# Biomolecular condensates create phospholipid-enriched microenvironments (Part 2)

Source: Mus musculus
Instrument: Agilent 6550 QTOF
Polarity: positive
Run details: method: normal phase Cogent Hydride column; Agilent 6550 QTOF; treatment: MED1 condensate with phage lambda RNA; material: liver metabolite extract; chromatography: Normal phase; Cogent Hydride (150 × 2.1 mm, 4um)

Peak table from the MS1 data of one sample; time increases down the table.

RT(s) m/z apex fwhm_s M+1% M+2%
123 356.3 2.1e4 41 - -
123 416.3 1.7e4 28 - -
123 788.6 1.5e4 6 - -
123 179.1 1.4e4 13 - -
124 314.3 2.8e4 25 - -
124 287.2 2.8e4 73 - -
124 328.3 2.6e4 7 - -
124 358.3 2.6e4 102 - -
124 287.2 2.2e4 58 - -
124 254.2 2.0e4 15 - -
125 330.3 3.1e4 115 - -
125 343.3 2.8e4 26 - -
125 342.2 2.6e4 92 - -
125 302.2 2.4e4 58 - -
125 111.0 2.1e4 66 - -
125 274.2 1.9e4 40 - -
126 414.4 1.5e4 14 - -
126 398.4 1.5e4 10 - -
126 153.1 1.4e4 12 - -
126 279.2 1.4e4 11 - -
127 199.1 2.9e4 112 - -
127 185.1 1.8e4 30 - -
127 267.2 1.7e4 24 - -
127 165.1 1.4e4 9 - -
128 314.3 2.8e4 7 - -
128 199.2 2.5e4 42 - -
128 253.2 2.2e4 55 - -
128 353.3 2.0e4 36 - -
128 384.4 1.6e4 22 - -
128 639.1 1.3e4 12 - -
129 570.5 2.8e4 26 - -
129 360.3 2.7e4 51 - -
129 357.3 2.4e4 60 - -
129 367.3 1.9e4 31 - -
130 272.2 3.4e4 17 - -
131 385.3 1.8e4 21 - -
132 245.2 3.4e4 23 - -
132 198.2 1.8e4 23 - -
132 453.4 1.7e4 17 - -
133 146.1 2.6e4 14 - -
